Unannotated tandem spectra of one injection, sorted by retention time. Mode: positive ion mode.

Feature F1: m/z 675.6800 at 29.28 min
305.2758,0.87;306.2826,1.00;307.2521,0.37;369.4090,0.03;657.6210,0.05;658.6660,0.02

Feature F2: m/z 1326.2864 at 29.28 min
397.3122,0.34;403.1549,0.21;437.4195,0.53;674.8619,0.28;729.8663,0.19;759.6967,0.07;771.7221,0.42;973.1766,0.59;999.7006,0.28;1014.5112,0.17;1046.5891,0.10;1071.9877,0.25;1103.1348,0.48;1237.0609,0.06;1239.0382,0.30;1252.9202,0.41;1267.5352,0.52;1269.4056,0.81;1275.9531,0.32;1278.7885,0.49;1281.4159,0.26;1284.0519,0.37;1291.7216,0.22;1292.5009,0.44;1308.6298,1.00;1309.3054,0.65;1310.2505,0.23

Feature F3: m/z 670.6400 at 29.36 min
253.2113,0.08;284.3119,0.26;285.3549,0.08;303.1853,0.28;369.3105,0.34;370.3809,0.70;371.3987,0.25;395.3659,0.08;397.3988,0.23;407.9142,0.06;409.4527,0.08;465.4787,0.07;468.4574,0.10;475.1167,0.07;480.4764,0.09;483.3854,0.07;497.3090,0.08;523.3953,0.09;525.0591,0.07;541.4362,0.13;553.6893,0.07;555.5756,0.07;568.2854,0.07;582.3765,0.11;583.5011,0.13;596.2932,0.08;597.2715,0.08;598.6395,0.07;610.3913,0.24;611.4150,0.18;612.3557,0.21;613.3528,0.11;635.4265,0.21;652.6535,1.00;653.5707,0.55;654.4946,0.07

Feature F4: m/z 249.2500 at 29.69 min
118.1160,0.26;132.1046,1.00;231.1159,0.11

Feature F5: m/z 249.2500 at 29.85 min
118.1110,0.27;132.1425,1.00;189.2004,0.03;231.1094,0.10

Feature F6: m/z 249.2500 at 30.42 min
118.1493,0.27;132.1769,1.00;207.1898,0.02;231.1983,0.12

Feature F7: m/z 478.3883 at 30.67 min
237.2309,0.04;248.1704,0.03;267.1667,0.04;309.2711,0.04;321.2027,0.03;333.1684,0.03;335.2134,0.05;348.4026,0.06;349.3947,0.05;360.9088,0.06;365.1987,0.04;377.2102,0.04;379.3055,0.05;389.3760,0.05;391.3229,0.09;393.1862,0.05;404.3513,0.03;415.4423,0.04;417.4096,0.05;418.2751,0.18;419.2142,0.29;420.2676,0.12;421.2058,0.17;433.4181,0.09;434.3382,0.09;435.2646,0.07;437.2204,0.07;438.2772,0.04;442.5146,0.10;443.3551,0.15;455.0044,0.03;459.8068,0.17;460.5157,0.45;461.3146,0.65;469.6864,0.04;478.3821,1.00

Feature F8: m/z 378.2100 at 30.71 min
97.0778,0.12;99.0748,0.17;101.1118,0.05;111.1125,0.10;113.0954,0.13;115.1057,0.13;123.0977,0.11;127.0298,0.04;142.1440,0.04;157.1516,0.05;171.2216,0.05;176.1536,0.05;195.2019,0.10;196.1059,0.05;197.2522,0.05;199.2215,0.05;231.2238,0.04;248.2653,0.16;290.2545,0.07;291.1216,0.04;293.0295,0.15;317.1676,0.06;318.2426,0.31;319.1736,0.33;320.1024,0.14;322.2577,0.05;332.3114,0.05;334.1588,0.06;335.0438,0.04;336.2037,0.07;337.2121,0.12;342.1828,0.09;343.1924,0.12;349.7361,0.04;360.3117,1.00;361.2940,0.49

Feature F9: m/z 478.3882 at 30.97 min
123.1615,0.05;209.2028,0.04;249.2163,0.04;293.2126,0.04;307.2061,0.04;347.2379,0.05;348.3441,0.04;349.2081,0.04;365.2341,0.07;376.4420,0.04;377.3840,0.04;379.2469,0.06;390.3317,0.06;391.2434,0.10;393.1843,0.09;397.1940,0.04;404.2993,0.04;415.3436,0.07;416.4034,0.06;417.3264,0.06;418.2257,0.18;419.1994,0.17;420.2693,0.21;421.3600,0.15;433.4236,0.05;434.4218,0.05;435.2556,0.08;436.3035,0.06;437.2978,0.08;442.3001,0.07;443.3429,0.16;459.4969,0.08;460.4238,0.55;461.3237,0.52;469.4959,0.06;478.3814,1.00

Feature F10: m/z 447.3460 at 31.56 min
85.0765,0.27;99.1100,0.23;100.1254,0.07;109.0332,0.03;111.0710,0.02;113.1222,0.03;115.0488,0.04;123.0454,0.03;141.1199,0.86;142.1346,0.45;149.0236,0.07;157.1426,0.03;167.0490,0.03;169.0836,0.05;289.0821,0.61;290.1259,1.00;307.1752,0.18;308.1823,0.33;318.3186,0.03;363.0774,0.04;371.1973,0.03;385.1617,0.02;388.0470,0.08;389.1980,0.04;390.2195,0.04;402.4683,0.02;403.2224,0.04;404.1584,0.04;406.1223,0.03;412.2744,0.03;413.1792,0.08;429.7024,0.10;430.3484,0.17;431.1817,0.23;439.1374,0.02;447.3396,0.81

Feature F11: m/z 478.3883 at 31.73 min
123.1044,0.03;215.0961,0.04;292.2435,0.03;293.1954,0.03;305.2227,0.04;309.2812,0.03;347.2552,0.04;361.3065,0.04;365.1359,0.05;377.2053,0.06;379.4109,0.03;389.1936,0.03;390.2207,0.05;391.2435,0.10;393.1136,0.12;394.2265,0.04;405.3558,0.05;415.3087,0.06;418.3027,0.18;419.2374,0.26;420.2798,0.17;421.2817,0.13;432.3851,0.03;433.4478,0.07;434.3347,0.07;435.2559,0.09;436.2373,0.06;437.2751,0.04;442.2530,0.06;443.2938,0.14;459.3285,0.11;460.3864,0.63;461.3061,0.59;469.4447,0.07;470.3961,0.03;478.3819,1.00

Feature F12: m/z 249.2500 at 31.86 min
118.0953,0.28;132.1195,1.00;189.1595,0.02;203.1383,0.02;231.1325,0.10

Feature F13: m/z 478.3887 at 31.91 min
123.1400,0.05;237.1798,0.04;265.0711,0.04;277.1901,0.04;291.1931,0.04;334.3285,0.05;337.2625,0.05;346.3611,0.05;347.2930,0.06;348.1943,0.07;363.1151,0.05;365.1590,0.05;391.2051,0.08;393.3994,0.11;396.2098,0.04;401.2043,0.05;415.1953,0.10;416.1989,0.05;417.3250,0.10;418.2196,0.30;419.1535,0.27;420.2192,0.19;421.2765,0.11;433.3324,0.15;434.3354,0.05;435.1908,0.06;436.2215,0.06;437.1682,0.04;442.2771,0.06;443.2477,0.18;450.5234,0.06;459.6760,0.20;460.4409,0.57;461.2891,0.48;469.7385,0.07;478.3851,1.00

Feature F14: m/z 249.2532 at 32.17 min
118.1464,0.27;132.1053,1.00;191.2016,0.02;231.1621,0.11

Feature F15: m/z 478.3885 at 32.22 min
113.0810,0.03;123.0903,0.03;265.2338,0.04;307.0877,0.03;335.3036,0.04;347.3437,0.03;348.2942,0.04;351.3649,0.05;361.2261,0.04;365.1542,0.04;377.2848,0.04;378.2975,0.06;390.2235,0.04;391.2709,0.10;393.1116,0.08;394.1499,0.05;404.3396,0.05;405.2882,0.04;415.3488,0.05;417.2810,0.09;418.2528,0.25;419.1835,0.26;420.2040,0.12;421.2474,0.14;433.3829,0.09;434.2141,0.07;435.2477,0.05;436.1729,0.03;437.0599,0.06;442.4215,0.07;443.2380,0.17;450.4285,0.04;460.4681,0.56;461.3883,0.58;469.8181,0.04;478.3935,1.00

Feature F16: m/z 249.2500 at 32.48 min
118.1156,0.27;132.1191,1.00;189.1451,0.02;203.1776,0.02;231.1581,0.11

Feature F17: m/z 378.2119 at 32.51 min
99.0434,0.63;111.9475,0.43;148.1910,0.39;190.8327,0.45;317.1420,1.00;319.1658,0.70;328.8828,0.41;360.1223,0.61;360.1957,0.76;360.2660,0.92

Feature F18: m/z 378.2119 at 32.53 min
97.0673,0.16;99.1159,0.18;101.0333,0.07;111.1446,0.10;123.1203,0.10;132.1172,0.05;142.1260,0.07;145.1888,0.05;155.1639,0.05;157.1672,0.18;191.2047,0.06;192.1591,0.06;195.1286,0.13;199.2144,0.04;248.2458,0.12;262.1749,0.05;271.1816,0.05;275.2646,0.05;276.1706,0.05;290.2663,0.07;293.0185,0.16;315.2628,0.07;316.3256,0.13;318.2580,0.35;319.2320,0.29;320.2137,0.10;321.2155,0.05;333.3812,0.06;334.2647,0.11;336.1673,0.08;337.2446,0.05;342.3408,0.16;343.2462,0.09;360.3112,1.00;361.2207,0.55;369.7499,0.10

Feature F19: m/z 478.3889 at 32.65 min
278.2569,0.06;279.2408,0.06;291.1446,0.07;319.1825,0.06;335.3317,0.07;347.2567,0.09;349.3070,0.07;361.2354,0.10;365.2088,0.08;379.2492,0.09;389.3300,0.06;391.1992,0.10;393.2203,0.23;394.2184,0.06;397.3607,0.06;404.3503,0.09;415.3101,0.14;416.2740,0.06;417.4283,0.06;418.2861,0.32;419.2168,0.36;420.1836,0.21;421.2930,0.19;432.5088,0.09;433.4229,0.10;434.2000,0.11;435.2408,0.13;436.2812,0.11;437.2267,0.08;442.4418,0.10;443.2704,0.18;459.4964,0.22;460.3861,0.82;461.3247,1.00;469.4763,0.09;470.1971,0.07

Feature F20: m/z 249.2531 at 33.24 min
118.0976,0.30;132.1256,1.00;189.1901,0.02;203.2203,0.02;207.1362,0.03;231.1392,0.11

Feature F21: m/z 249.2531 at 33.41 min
118.1415,0.32;132.1197,1.00;189.1578,0.03;203.1953,0.03;207.1943,0.02;231.1423,0.10

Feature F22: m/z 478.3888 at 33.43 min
123.1435,0.08;157.0929,0.08;307.2773,0.05;319.1393,0.06;321.1570,0.06;337.3791,0.05;341.2787,0.05;347.1648,0.06;348.2639,0.08;349.1897,0.06;361.1904,0.10;377.1167,0.09;379.2594,0.07;391.3177,0.13;392.9604,0.18;394.0597,0.06;397.1943,0.06;404.3792,0.09;415.1560,0.13;416.2536,0.09;417.2716,0.16;418.2422,0.31;419.2333,0.30;420.3347,0.22;421.3342,0.24;433.3402,0.12;434.3066,0.06;435.2106,0.12;436.2957,0.08;438.2616,0.05;442.1820,0.15;443.2719,0.21;459.3860,0.12;460.4490,1.00;461.2706,0.94;469.2963,0.06

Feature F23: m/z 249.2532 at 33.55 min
118.1509,0.29;132.1114,1.00;203.2197,0.02;207.1749,0.02;231.1319,0.11

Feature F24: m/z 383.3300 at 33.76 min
123.0736,0.09;137.0682,0.10;157.1552,0.09;179.1232,0.06;183.1696,0.06;193.0565,0.06;195.1143,0.05;197.1735,0.05;209.1266,0.07;211.2558,0.05;225.1396,0.09;235.1806,0.06;237.1848,0.05;239.1558,0.07;247.2251,0.05;251.1170,0.08;253.2522,0.21;267.2260,0.05;269.1264,0.05;281.1614,0.08;283.1125,0.06;295.2408,0.23;301.2470,0.10;309.1481,0.14;311.3361,0.06;321.1774,0.05;323.2138,0.43;324.2648,0.07;325.2448,0.13;327.0826,0.45;337.3029,0.08;341.2321,0.07;347.2227,0.14;355.3239,0.06;365.2654,1.00;366.2151,0.07

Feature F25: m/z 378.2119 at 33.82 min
97.0642,0.71;99.0434,0.60;109.1008,0.45;113.0598,0.52;115.0762,0.57;123.0806,0.71;132.8538,0.40;134.8486,0.35;230.9002,0.39;249.0725,0.41;270.2101,0.35;290.1511,0.48;311.1664,0.43;317.1472,0.58;318.2062,0.59;319.1677,0.55;333.3761,0.39;359.2573,0.60;360.1119,0.58;360.1855,0.59;360.2848,1.00;361.1279,0.42

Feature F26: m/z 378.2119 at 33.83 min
95.1098,0.06;97.1110,0.17;99.1241,0.15;101.0515,0.10;111.1469,0.12;113.1545,0.12;115.0424,0.11;137.0677,0.07;141.1392,0.09;157.0748,0.15;171.1919,0.06;179.1203,0.09;195.1340,0.11;232.2565,0.05;236.0659,0.06;247.0958,0.07;248.1791,0.14;264.1483,0.08;276.2735,0.08;289.3139,0.14;290.2897,0.10;293.1660,0.12;301.1786,0.08;315.2107,0.10;318.1508,0.52;319.2513,0.26;320.2256,0.31;332.1879,0.11;334.2993,0.07;336.2978,0.08;342.1931,0.15;343.2132,0.18;355.1530,0.13;359.3318,0.18;360.2666,1.00;361.2434,0.72

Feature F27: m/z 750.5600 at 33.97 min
109.1006,0.39;127.0873,0.36;283.2643,0.79;356.4061,0.38;689.5266,0.56;732.7544,0.92;750.5581,1.00

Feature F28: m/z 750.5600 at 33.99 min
390.3170,0.08;433.3314,0.09;470.1146,0.10;476.5759,0.08;479.5528,0.08;493.5400,0.11;494.4821,0.08;508.4802,0.08;519.4673,0.13;562.4814,0.13;564.4650,0.12;605.5235,0.09;617.4745,0.08;620.4921,0.19;626.4579,0.17;632.0290,0.11;634.3615,0.13;649.1956,0.13;662.8094,0.14;665.2374,0.29;676.3582,0.13;687.3438,0.13;689.6469,0.18;690.5747,0.58;691.4360,0.11;692.4778,0.43;693.3795,0.10;703.8782,0.09;706.5515,0.16;707.5291,0.09;715.5156,0.22;720.3467,0.09;731.9726,0.36;732.7344,1.00;733.6562,0.43;741.4774,0.14

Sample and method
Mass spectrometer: LTQ Velos ETD
Run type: pooled QC
Method: LC-MS/MS lipidomics, positive mode
Data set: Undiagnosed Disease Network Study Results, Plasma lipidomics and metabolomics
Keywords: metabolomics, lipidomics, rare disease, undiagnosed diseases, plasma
